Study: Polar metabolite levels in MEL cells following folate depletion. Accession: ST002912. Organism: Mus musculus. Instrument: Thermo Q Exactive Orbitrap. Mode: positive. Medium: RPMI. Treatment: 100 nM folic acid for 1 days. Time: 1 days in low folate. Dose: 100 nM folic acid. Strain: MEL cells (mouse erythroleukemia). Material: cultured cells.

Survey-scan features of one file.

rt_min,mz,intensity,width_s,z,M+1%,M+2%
8.55,474.255,6.7e4,16,-,-,-
8.55,344.315,5.8e4,39,-,-,-
8.55,288.253,5.8e4,62,-,-,-
8.57,364.135,2.9e5,36,1,18,-
8.57,395.159,2.2e5,7,1,19,-
8.59,104.070,6.9e5,80,-,-,-
8.59,260.171,6.7e5,9,-,-,-
8.59,401.214,5.3e5,17,1,18,-
8.59,350.101,4.2e5,9,1,5,-
8.59,174.087,4.2e5,16,-,-,-
8.59,136.062,3.8e5,76,-,-,-
8.59,375.198,3.0e5,17,1,21,-
8.59,257.153,3.0e5,7,-,-,-
8.59,244.190,2.3e5,76,-,-,-
8.59,156.984,2.3e5,20,-,-,-
8.59,405.197,2.2e5,10,1,27,-
8.59,348.140,2.1e5,13,-,-,-
8.59,246.073,2.0e5,11,-,-,-
8.59,137.046,1.8e5,16,-,-,-
8.59,147.076,1.8e5,23,-,-,-
8.59,250.050,1.7e5,26,-,-,-
8.59,236.113,1.7e5,11,-,-,-
8.59,190.071,1.6e5,11,-,-,-
8.59,235.092,1.4e5,14,-,-,-
8.59,218.042,1.4e5,14,-,-,-
8.59,148.097,1.4e5,69,-,-,-
8.59,330.129,1.4e5,16,-,-,-
8.59,289.048,1.3e5,23,-,-,-
8.59,384.149,1.1e5,30,-,-,-
8.59,344.206,1.1e5,26,-,-,-
8.59,286.075,1.0e5,8,-,-,-
8.59,340.248,9.0e4,7,-,-,-
8.59,174.076,8.9e4,11,-,-,-
8.59,295.113,8.0e4,10,-,-,-
8.59,178.035,8.0e4,11,-,-,-
8.59,172.097,7.3e4,14,-,-,-
8.59,228.123,6.7e4,18,-,-,-
8.59,264.118,6.7e4,7,-,-,-
8.59,372.083,6.3e4,9,-,-,-
8.59,400.243,6.2e4,9,-,-,-
8.59,270.119,6.2e4,11,-,-,-
8.59,787.601,6.0e4,25,-,-,-
8.59,262.143,5.7e4,21,-,-,-
8.59,297.242,5.7e4,7,-,-,-
8.61,285.082,1.4e5,13,-,-,-
8.63,191.066,5.0e5,18,-,-,-
8.63,215.016,3.8e5,11,-,-,-
8.63,258.044,3.6e5,7,-,-,-
8.63,144.029,3.4e5,18,-,-,-
8.63,230.113,3.3e5,14,-,-,-
8.63,322.106,2.9e5,9,-,-,-
8.63,313.983,2.8e5,10,-,-,-
8.63,248.016,2.3e5,11,-,-,-
8.63,207.061,2.1e5,25,-,-,-
8.63,346.124,1.6e5,13,-,-,-
8.63,219.097,1.4e5,11,-,-,-
8.63,359.092,1.3e5,8,-,-,-
8.63,140.995,1.2e5,11,-,-,-
8.63,265.102,1.2e5,7,-,-,-
8.63,221.077,1.0e5,9,-,-,-
8.63,236.057,9.7e4,9,-,-,-
8.63,213.094,9.6e4,14,-,-,-
8.63,307.026,9.3e4,11,-,-,-
8.63,257.048,8.9e4,7,-,-,-
8.63,275.134,7.8e4,8,-,-,-
8.63,312.986,7.5e4,7,-,-,-
8.63,341.008,7.4e4,14,-,-,-
8.63,341.081,7.4e4,7,-,-,-
8.63,198.011,7.3e4,11,-,-,-
8.63,314.982,6.4e4,7,-,-,-
8.63,254.175,6.3e4,38,-,-,-
8.63,295.153,6.0e4,7,-,-,-
8.63,294.206,6.0e4,11,-,-,-
8.63,176.092,6.0e4,11,-,-,-
8.63,220.064,6.0e4,9,-,-,-
8.63,290.002,5.9e4,13,-,-,-
8.63,277.179,5.7e4,30,-,-,-
8.63,271.226,5.6e4,9,-,-,-
8.65,329.106,1.1e5,9,-,-,-
8.65,313.038,8.1e4,9,-,-,-
8.67,360.140,5.6e5,13,1,15,-
8.67,330.102,4.6e5,13,1,3,-
8.67,111.008,4.6e5,18,-,-,-
8.67,122.027,4.0e5,16,-,-,-
8.67,314.034,2.8e5,9,-,-,-
8.67,337.160,2.7e5,11,1,18,-
8.67,233.026,2.4e5,9,-,-,-
8.67,219.061,1.9e5,11,-,-,-
8.67,332.044,1.6e5,10,-,-,-
8.67,226.055,1.6e5,11,-,-,-
8.67,241.031,1.4e5,11,-,-,-
8.67,240.142,1.2e5,21,-,-,-
8.67,313.050,1.1e5,10,-,-,-
8.67,398.109,9.2e4,11,-,-,-
8.67,165.055,9.1e4,9,-,-,-
8.67,296.023,9.1e4,9,-,-,-
8.67,304.067,8.0e4,7,-,-,-
8.67,293.106,7.3e4,11,-,-,-
8.67,392.011,6.6e4,9,-,-,-
8.67,410.073,5.9e4,7,-,-,-
8.69,308.090,6.9e5,19,-,-,-
8.71,145.049,6.1e5,9,-,-,-
8.71,157.013,2.6e5,14,-,-,-
8.71,231.097,2.3e5,16,-,-,-
8.71,474.103,2.2e5,9,-,-,-
8.71,248.112,1.6e5,14,-,-,-
8.71,696.141,1.5e5,9,-,-,-
8.71,362.101,1.5e5,10,-,-,-
8.71,256.102,1.2e5,10,-,-,-
8.71,314.084,1.1e5,11,-,-,-
8.71,279.093,6.9e4,7,-,-,-
8.71,373.208,6.3e4,7,-,-,-
8.73,416.225,9.2e4,11,-,-,-
8.74,349.117,7.6e5,28,-,-,-
8.74,301.074,4.9e5,14,-,-,-
8.74,332.146,4.5e5,12,1,16,-
8.74,147.029,4.0e5,11,-,-,-
8.74,289.041,3.3e5,8,-,-,-
8.74,128.034,1.9e5,14,-,-,-
8.74,102.128,1.8e5,67,-,-,-
8.74,215.066,1.3e5,11,-,-,-
8.74,191.103,1.1e5,11,-,-,-
8.74,458.236,8.8e4,16,-,-,-
8.74,341.044,8.6e4,11,-,-,-
8.74,126.034,8.6e4,9,-,-,-
8.74,344.227,7.9e4,5,-,-,-
8.74,414.177,7.5e4,5,-,-,-
8.74,537.165,6.8e4,9,-,-,-
8.74,295.059,6.0e4,11,-,-,-
8.74,379.051,5.9e4,5,-,-,-
8.76,344.040,3.0e5,14,-,-,-
8.78,721.054,7.2e5,18,-,-,-
8.78,162.076,6.1e5,14,-,-,-
8.78,339.344,5.9e5,19,1,11,-
8.78,292.102,5.9e5,14,-,-,-
8.78,127.039,4.9e5,11,-,-,-
8.78,144.065,4.9e5,18,-,-,-
8.78,552.059,4.5e5,9,-,-,-
8.78,85.028,4.5e5,11,-,-,-
8.78,181.037,4.4e5,11,-,-,-
8.78,224.093,4.0e5,14,-,-,-
8.78,79.229,3.5e5,14,-,-,-
8.78,203.066,2.2e5,18,-,-,-
8.78,118.050,1.8e5,14,-,-,-
8.78,386.146,1.7e5,9,-,-,-
8.78,380.048,1.6e5,10,-,-,-
8.78,519.038,1.2e5,7,-,-,-
8.78,310.310,9.5e4,15,-,-,-
8.78,269.211,8.4e4,67,-,-,-
8.78,378.055,8.1e4,7,-,-,-
8.78,452.044,7.9e4,9,-,-,-
8.80,395.047,3.1e5,17,-,-,-
8.82,391.052,7.6e5,12,-,-,-
8.82,503.050,5.1e5,11,-,-,-
8.82,86.095,4.1e5,14,-,-,-
8.82,330.138,3.8e5,8,-,-,-
8.82,389.056,3.4e5,10,-,-,-
8.82,291.640,2.7e5,9,-,-,-
8.82,79.673,1.9e5,9,-,-,-
8.82,343.005,1.5e5,16,-,-,-
8.82,336.325,1.4e5,5,-,-,-
8.84,383.115,3.0e5,6,-,-,-
8.86,74.060,6.9e5,14,-,-,-
8.86,393.049,6.6e5,12,-,-,-
8.86,414.064,6.2e5,7,-,-,-
8.86,269.094,5.4e5,10,-,-,-
8.86,495.062,4.4e5,7,-,-,-
8.86,258.153,3.8e5,8,-,-,-
8.86,305.585,2.7e5,15,-,-,-
8.86,397.044,2.4e5,7,-,-,-
8.86,316.055,2.3e5,6,-,-,-
8.86,79.449,2.2e5,11,-,-,-
8.88,422.050,5.4e5,7,-,-,-
8.88,518.039,3.2e5,9,-,-,-
8.88,385.153,2.8e5,9,-,-,-
8.88,524.136,1.8e5,9,-,-,-
8.89,314.089,6.7e5,7,-,-,-
8.89,166.062,6.2e5,11,-,-,-
8.89,450.047,5.6e5,11,-,-,-
8.89,457.125,5.1e5,7,-,-,-
8.89,318.077,5.0e5,7,-,-,-
8.89,447.050,4.9e5,5,-,-,-
8.89,270.110,4.7e5,9,-,-,-
8.89,549.136,4.6e5,10,-,-,-
8.89,164.091,4.1e5,14,-,-,-
8.89,381.115,4.1e5,12,-,-,-
8.89,157.074,3.4e5,9,-,-,-
8.91,261.175,7.3e5,16,-,-,-
8.91,469.197,3.9e5,14,-,-,-
8.93,396.157,7.5e5,8,-,-,-
8.93,292.156,4.2e5,11,-,-,-
8.93,343.152,3.9e5,19,-,-,-
8.95,526.197,4.0e5,9,-,-,-
8.95,388.079,3.6e5,11,-,-,-
8.95,405.634,3.0e5,7,-,-,-
8.95,266.096,2.1e5,11,-,-,-
8.95,491.179,1.3e5,9,-,-,-
8.97,256.198,5.4e5,10,-,-,-
8.97,260.042,5.1e5,11,-,-,-
8.97,338.083,3.3e5,11,-,-,-
8.97,296.057,3.3e5,5,-,-,-
8.97,332.033,2.8e5,14,-,-,-
9.01,135.095,5.2e5,14,-,-,-
9.01,128.107,4.4e5,25,-,-,-
9.01,154.047,3.3e5,9,-,-,-
9.01,384.065,2.5e5,9,-,-,-
9.01,298.064,2.2e5,6,-,-,-
9.03,468.141,1.7e5,14,-,-,-
9.05,405.208,6.7e5,17,-,-,-
9.05,386.168,4.5e5,9,-,-,-
9.05,258.158,4.3e5,5,-,-,-
9.05,133.062,4.1e5,9,-,-,-
9.05,114.091,3.9e5,18,-,-,-
9.05,258.069,3.7e5,5,-,-,-
9.05,258.058,3.2e5,7,-,-,-
9.05,234.076,2.6e5,14,-,-,-
9.05,111.092,2.0e5,18,-,-,-
9.05,345.077,1.4e5,11,-,-,-
9.05,258.020,1.4e5,18,-,-,-
9.05,457.139,1.4e5,9,-,-,-
9.05,420.331,1.3e5,23,-,-,-
9.08,97.991,5.6e5,20,-,-,-
9.08,83.060,4.8e5,14,-,-,-
9.08,89.107,4.4e5,16,-,-,-
9.08,245.233,3.6e5,18,-,-,-
9.08,72.081,3.0e5,16,-,-,-
9.08,469.070,2.1e5,14,-,-,-
9.08,132.102,1.7e5,20,-,-,-
9.08,309.129,1.6e5,12,-,-,-
9.08,436.342,1.3e5,16,-,-,-
9.08,139.050,1.3e5,14,-,-,-
9.08,364.702,1.3e5,11,-,-,-
9.08,494.100,1.2e5,7,-,-,-
9.08,344.206,1.2e5,11,-,-,-
9.08,414.064,9.9e4,5,-,-,-
9.10,302.071,2.8e5,14,-,-,-
9.12,232.042,4.8e5,11,-,-,-
9.12,158.165,4.7e5,27,-,-,-
9.12,257.971,4.3e5,9,-,-,-
9.12,194.084,4.1e5,18,-,-,-
9.12,206.048,4.0e5,9,-,-,-
9.12,130.159,4.0e5,27,-,-,-
9.12,172.116,3.9e5,20,-,-,-
9.12,190.107,3.8e5,25,-,-,-
9.12,230.096,3.5e5,9,-,-,-
9.12,88.076,3.0e5,25,-,-,-
9.12,244.191,2.4e5,14,-,-,-
9.12,760.582,1.9e5,14,-,-,-
9.12,304.114,1.6e5,12,-,-,-
9.12,431.383,1.6e5,14,-,-,-
9.12,297.092,1.0e5,9,-,-,-
9.12,331.001,9.4e4,5,-,-,-
9.12,423.731,8.8e4,5,-,-,-
9.12,427.389,8.6e4,9,-,-,-
9.14,376.128,7.4e5,14,-,-,-
9.14,398.109,1.4e5,11,-,-,-
9.14,307.026,1.3e5,7,-,-,-
9.14,342.072,8.1e4,7,-,-,-
9.16,214.032,4.9e5,9,-,-,-
9.16,203.052,4.6e5,16,-,-,-
9.16,202.180,4.2e5,29,-,-,-
9.16,378.150,4.2e5,15,1,23,-
9.16,194.117,3.6e5,32,-,-,-
9.16,180.086,2.5e5,16,-,-,-
9.16,214.180,2.3e5,16,-,-,-
9.16,73.788,2.3e5,9,-,-,-
9.16,335.094,1.8e5,6,-,-,-
9.16,139.018,1.6e5,16,-,-,-
9.16,284.079,1.5e5,16,-,-,-
9.16,390.114,1.4e5,10,-,-,-
9.16,386.146,1.3e5,9,-,-,-
9.16,289.114,1.1e5,7,-,-,-
9.16,290.123,8.8e4,15,-,-,-
9.16,409.183,7.2e4,14,-,-,-
9.16,428.275,6.8e4,7,-,-,-
9.16,288.119,6.1e4,11,-,-,-
9.16,350.120,6.1e4,14,-,-,-
9.16,391.102,6.1e4,7,-,-,-
9.16,361.135,6.0e4,5,-,-,-
9.16,316.284,5.9e4,5,-,-,-
9.18,370.052,4.6e5,10,1,17,-
9.18,377.202,3.8e5,11,1,16,-
9.18,426.047,1.7e5,8,-,-,-
9.18,358.980,8.6e4,11,-,-,-
9.20,209.077,5.7e5,23,-,-,-
9.20,276.195,5.2e5,22,1,19,-
9.20,320.090,5.1e5,16,-,-,-
9.20,225.071,5.0e5,25,-,-,-
9.20,149.023,4.9e5,41,-,-,-
9.20,239.139,4.5e5,25,-,-,-
9.20,170.057,3.9e5,14,-,-,-
9.20,172.133,3.7e5,25,-,-,-
9.20,154.044,3.3e5,23,-,-,-
9.20,184.181,3.2e5,18,-,-,-
9.20,190.034,2.7e5,16,-,-,-
9.20,208.045,2.4e5,14,-,-,-
9.20,273.253,2.3e5,11,-,-,-
9.20,253.103,1.9e5,14,-,-,-
9.20,239.149,1.9e5,11,-,-,-
9.20,216.098,1.2e5,9,-,-,-
9.20,387.152,1.0e5,11,-,-,-
9.20,344.227,1.0e5,9,-,-,-
9.20,438.379,8.4e4,16,-,-,-
9.20,285.180,8.3e4,9,-,-,-
9.20,313.175,6.8e4,11,-,-,-
9.20,365.206,6.8e4,7,-,-,-
9.20,380.336,6.3e4,7,-,-,-
9.20,348.575,6.0e4,9,-,-,-
9.21,470.260,1.5e5,11,-,-,-
9.21,358.200,6.4e4,9,-,-,-
9.23,136.062,7.7e5,50,-,-,-
9.23,338.341,5.9e5,23,-,-,-
9.23,235.634,3.6e5,14,-,-,-
9.23,694.125,3.4e5,14,-,-,-
9.23,279.159,2.8e5,19,-,-,-
9.23,195.123,2.8e5,20,-,-,-
9.23,383.399,2.5e5,10,1,20,-
9.23,284.196,2.4e5,13,-,-,-
9.23,330.139,2.2e5,20,-,-,-
9.23,768.087,2.0e5,9,-,-,-
9.23,200.164,1.9e5,14,-,-,-
9.23,210.196,1.7e5,25,-,-,-
9.23,186.196,1.5e5,11,-,-,-
9.23,247.093,1.4e5,9,-,-,-
9.23,353.120,1.4e5,18,-,-,-
9.23,465.105,1.2e5,9,2,42,-
9.23,162.076,1.2e5,9,-,-,-
9.23,339.264,1.1e5,11,-,-,-
9.23,335.063,1.0e5,7,-,-,-
9.23,304.161,1.0e5,9,-,-,-
9.23,351.534,8.3e4,7,-,-,-
9.23,318.077,7.6e4,11,-,-,-
9.23,367.149,7.5e4,7,-,-,-
9.23,532.383,7.3e4,18,-,-,-
9.23,336.325,7.1e4,7,-,-,-
9.23,313.069,7.1e4,7,-,-,-
9.23,272.113,6.9e4,7,-,-,-
9.23,384.549,6.3e4,11,-,-,-
9.23,473.198,6.1e4,7,-,-,-
9.23,372.237,6.0e4,11,-,-,-
9.23,356.279,5.7e4,7,-,-,-
9.25,309.048,2.1e5,14,-,-,-
9.27,542.068,7.4e5,11,1,22,3
9.27,374.130,4.9e5,14,1,15,-
9.27,278.032,3.5e5,17,1,21,-
9.27,73.901,3.4e5,14,-,-,-
9.27,189.123,2.8e5,14,-,-,-
9.27,428.036,2.5e5,11,-,-,-
9.27,146.045,2.3e5,20,-,-,-
9.27,199.180,2.2e5,27,-,-,-
9.27,102.128,1.9e5,36,-,-,-
9.27,233.113,1.8e5,11,-,-,-
9.27,156.029,1.6e5,14,-,-,-
9.27,417.039,1.4e5,7,-,-,-
9.27,460.269,1.4e5,7,-,-,-
9.27,265.139,1.2e5,7,-,-,-
9.27,256.175,1.1e5,7,-,-,-
9.27,272.171,1.1e5,13,-,-,-
9.27,382.115,9.8e4,7,-,-,-
9.27,346.124,9.7e4,11,-,-,-
9.27,471.104,9.0e4,7,-,-,-
9.27,462.181,8.4e4,18,-,-,-
9.27,400.254,8.2e4,11,-,-,-
9.27,286.103,7.8e4,11,-,-,-
9.27,444.308,7.1e4,11,-,-,-
9.27,434.333,7.0e4,7,-,-,-
9.27,371.326,6.7e4,9,-,-,-
9.27,400.305,6.6e4,7,-,-,-
9.27,257.149,6.6e4,5,-,-,-
9.27,462.145,5.9e4,7,-,-,-
9.27,344.108,5.6e4,5,-,-,-
9.27,252.108,5.6e4,7,-,-,-
9.31,298.039,6.0e5,8,-,-,-
9.31,256.012,4.7e5,9,-,-,-
9.31,221.003,3.2e5,11,-,-,-
9.31,185.032,3.0e5,11,-,-,-
9.31,283.067,2.8e5,14,1,28,-
9.31,442.127,2.6e5,7,1,10,-
9.31,293.145,2.5e5,6,-,-,-
9.31,358.163,2.4e5,9,-,-,-
9.31,191.040,2.3e5,9,-,-,-
9.31,345.077,1.6e5,9,-,-,-
9.31,524.057,1.4e5,11,1,51,-
9.31,263.002,1.2e5,7,-,-,-
9.31,297.084,1.2e5,11,-,-,-
9.31,515.257,8.4e4,7,-,-,-
9.31,429.136,7.7e4,7,-,-,-
9.31,395.048,7.4e4,7,-,-,-
9.31,282.040,7.0e4,7,-,-,-
9.31,295.059,6.3e4,7,-,-,-
9.31,288.253,6.3e4,7,-,-,-
9.31,311.185,5.6e4,7,-,-,-
9.35,210.061,6.9e5,34,-,-,-
9.35,131.047,6.3e5,11,-,-,-
9.35,348.139,5.9e5,12,-,-,-
9.35,171.149,4.7e5,45,-,-,-
9.35,675.104,3.9e5,9,-,-,-
9.35,560.078,3.8e5,16,-,-,-
9.35,130.010,3.3e5,16,-,-,-
9.35,281.061,2.9e5,6,-,-,-
